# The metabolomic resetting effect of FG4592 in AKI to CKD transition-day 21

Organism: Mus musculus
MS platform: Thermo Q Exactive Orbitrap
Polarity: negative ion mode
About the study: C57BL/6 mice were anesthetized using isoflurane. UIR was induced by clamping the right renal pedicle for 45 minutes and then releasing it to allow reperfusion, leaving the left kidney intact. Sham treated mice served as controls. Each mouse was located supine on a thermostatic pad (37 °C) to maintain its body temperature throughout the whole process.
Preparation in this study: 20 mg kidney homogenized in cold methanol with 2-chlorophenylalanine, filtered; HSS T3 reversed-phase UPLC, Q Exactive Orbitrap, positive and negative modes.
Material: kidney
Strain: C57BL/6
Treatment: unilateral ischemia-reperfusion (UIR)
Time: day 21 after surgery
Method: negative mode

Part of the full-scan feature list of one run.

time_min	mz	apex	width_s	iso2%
4.45	279.996	1.9e5	16	-
4.45	182.045	3.9e4	19	-
4.46	116.070	4.7e5	2	-
4.46	121.028	3.0e5	12	-
4.46	125.034	1.9e5	4	-
4.46	112.984	4.6e5	5	-
4.46	117.018	2.3e5	4	-
4.48	144.065	1.9e5	2	-
4.48	134.893	5.8e5	7	-
4.48	130.982	2.0e5	4	-
4.48	117.927	1.0e5	11	-
4.51	116.070	4.7e5	3	-
4.52	117.018	2.2e5	4	-
4.52	144.065	1.9e5	6	-
4.52	115.039	1.0e5	6	-
4.52	112.984	3.7e5	3	-
4.52	226.966	3.7e4	68	-
4.55	125.034	2.0e5	4	-
4.55	134.046	3.4e5	10	-
4.56	129.018	1.5e5	12	-
4.57	142.050	2.4e5	3	-
4.57	130.982	1.9e5	5	-
4.57	237.091	1.4e5	11	-
4.59	158.081	3.7e5	9	-
4.60	134.893	6.0e5	3	-
4.60	115.039	9.6e4	8	-
4.61	112.984	4.2e5	4	-
4.61	117.018	2.3e5	3	-
4.61	137.023	2.2e5	7	-
4.61	130.050	2.1e5	5	-
4.61	125.034	2.0e5	4	-
4.61	91.002	1.6e5	6	-
4.62	116.070	4.6e5	6	-
4.62	117.018	2.0e5	2	-
4.64	126.029	1.1e5	9	-
4.64	288.937	5.7e4	108	-
4.66	117.018	2.3e5	2	-
4.66	151.025	3.4e5	10	-
4.67	104.034	2.4e5	12	-
4.67	130.050	2.1e5	7	-
4.69	125.034	2.3e5	4	-
4.69	117.018	2.2e5	1	-
4.69	96.968	9.6e4	98	-
4.70	116.070	4.5e5	2	-
4.70	137.023	2.3e5	7	-
4.70	144.065	1.6e5	2	-
4.72	144.065	1.7e5	5	-
4.74	117.927	1.0e5	32	-
4.75	104.034	2.3e5	5	-
4.75	119.035	1.5e5	5	-
4.75	88.986	8.8e4	15	-
4.76	116.927	7.8e5	17	-
4.76	134.893	5.9e5	7	-
4.76	116.070	4.8e5	3	-
4.76	130.050	2.2e5	5	-
4.76	112.984	4.6e5	10	-
4.76	125.034	2.9e5	5	-
4.76	129.054	2.5e5	67	-
4.76	117.018	2.3e5	4	-
4.76	130.982	1.9e5	32	-
4.76	126.029	1.1e5	10	-
4.77	145.097	1.4e5	130	-
4.77	218.996	1.0e5	27	-
4.80	134.893	6.1e5	5	-
4.81	112.984	4.1e5	5	-
4.81	144.065	1.6e5	4	-
4.82	116.070	4.4e5	4	-
4.82	118.049	2.8e5	49	-
4.84	158.977	8.3e5	5	-
4.84	263.044	5.2e5	5	33
4.84	227.067	3.7e5	5	-
4.84	273.073	2.8e5	5	-
4.84	145.049	1.4e5	20	-
4.84	311.029	7.4e4	5	-
4.84	326.993	3.5e4	4	-
4.85	129.054	2.3e5	4	-
4.85	290.063	1.6e5	5	-
4.85	208.061	3.7e4	11	-
4.86	369.099	2.4e5	4	-
4.86	129.018	1.6e5	16	-
4.87	130.050	2.2e5	3	-
4.88	134.893	6.3e5	5	-
4.89	134.046	3.6e5	7	-
4.90	158.081	4.8e5	18	-
4.90	117.018	2.2e5	7	-
4.90	104.034	2.2e5	3	-
4.90	273.891	1.0e5	87	-
4.90	251.079	9.9e4	12	-
4.90	408.091	3.8e4	10	-
4.91	126.029	1.1e5	13	-
4.92	116.070	4.6e5	9	-
4.93	137.023	2.5e5	26	-
4.93	104.034	2.2e5	2	-
4.93	144.065	1.9e5	11	-
4.93	202.017	3.6e4	11	-
4.94	158.977	7.9e5	2	-
4.94	134.893	6.2e5	2	-
4.94	158.081	5.6e5	2	-
4.94	143.914	2.3e5	39	-
4.94	732.290	5.2e4	5	-
4.94	112.984	4.0e5	7	-
4.94	130.050	2.1e5	3	-
4.95	168.066	4.4e4	7	-
4.96	248.023	9.0e4	6	-
4.97	504.089	2.0e5	6	10
4.98	134.893	6.4e5	5	-
4.98	325.108	1.3e5	4	-
4.98	208.946	4.6e4	8	-
4.98	110.940	4.0e4	8	-
4.98	216.033	3.7e4	7	-
4.99	151.025	3.6e5	17	-
4.99	206.949	4.8e4	8	-
4.99	213.879	3.8e4	45	-
4.99	233.969	3.5e4	6	-
5.00	116.070	4.6e5	3	-
5.00	190.054	2.3e5	7	-
5.00	130.050	2.2e5	6	-
5.00	156.945	3.5e4	7	-
5.01	104.034	2.2e5	5	-
5.01	206.045	1.8e5	6	-
5.01	179.034	5.7e4	11	-
5.03	158.977	7.7e5	3	-
5.03	269.067	5.0e5	10	-
5.03	121.028	3.1e5	56	-
5.03	188.092	3.0e5	16	-
5.05	203.001	6.2e4	9	-
5.05	117.018	2.4e5	7	-
5.05	91.002	1.7e5	216	-
5.05	135.970	3.5e4	29	-
5.06	134.893	7.1e5	8	-
5.06	112.984	4.6e5	9	-
5.06	104.034	2.3e5	3	-
5.06	116.034	2.2e5	130	-
5.06	144.065	1.8e5	3	-
5.06	188.985	4.2e4	9	-
5.06	177.902	4.1e4	63	-
5.07	158.977	7.3e5	7	-
5.07	146.960	1.1e5	147	-
5.07	346.056	4.9e4	6	-
5.07	185.962	4.5e4	28	-
5.08	134.046	8.1e5	6	-
5.09	117.018	2.2e5	8	-
5.10	151.025	3.4e5	5	-
5.10	160.896	7.8e5	3	-
5.10	104.034	2.4e5	3	-
5.10	330.069	1.8e5	3	-
5.10	303.050	1.7e5	3	-
5.10	535.155	8.3e4	3	-
5.10	268.071	7.4e4	4	-
5.10	305.047	5.8e4	3	-
5.10	381.054	4.7e4	4	-
5.10	351.035	4.4e4	4	-
5.10	397.032	4.2e4	4	-
5.10	366.999	3.8e4	4	-
5.12	116.070	5.0e5	7	-
5.12	188.001	3.5e5	12	-
5.12	156.065	3.4e5	11	-
5.12	220.918	3.1e5	11	93
5.12	297.119	1.8e5	5	-
5.12	252.088	1.4e5	12	-
5.12	224.912	9.5e4	10	-
5.12	335.061	8.5e4	4	-
5.12	428.978	7.5e4	3	-
5.12	266.090	7.2e4	7	-
5.12	430.975	6.8e4	3	-
5.12	251.114	5.4e4	5	-
5.13	153.040	3.7e4	5	-
5.14	293.115	1.5e5	5	-
5.14	316.532	5.7e4	2	-
5.14	634.071	3.7e4	4	-
5.15	334.863	6.4e4	13	-
5.16	383.115	3.6e5	6	-
5.16	154.946	8.9e4	9	-
5.16	336.860	7.5e4	10	-
5.17	172.957	3.7e5	4	-
5.17	237.091	3.2e5	4	-
5.17	173.956	4.2e4	12	-
5.17	134.894	4.1e5	4	-
5.19	158.977	7.0e5	7	-
5.19	104.034	2.4e5	5	-
5.19	150.041	4.5e4	7	-
5.19	481.058	4.2e4	3	-
5.19	125.034	2.7e5	26	-
5.19	130.050	2.3e5	15	-
5.20	418.983	5.1e4	5	-
5.21	164.890	7.3e5	5	-
5.21	257.078	2.3e5	5	-
5.21	420.980	5.6e4	5	-
5.22	134.894	4.3e5	4	-
5.22	117.018	1.8e5	2	-
5.22	109.003	3.5e4	24	-
5.23	365.136	5.2e5	4	3
5.23	116.070	5.1e5	3	-
5.23	730.141	3.5e4	2	-
5.23	126.055	3.5e4	9	-
5.24	130.982	1.4e5	64	-
5.24	442.075	8.8e4	9	-
5.24	344.077	3.6e4	6	-
5.26	156.029	5.0e4	10	-
5.26	119.906	4.7e4	14	-
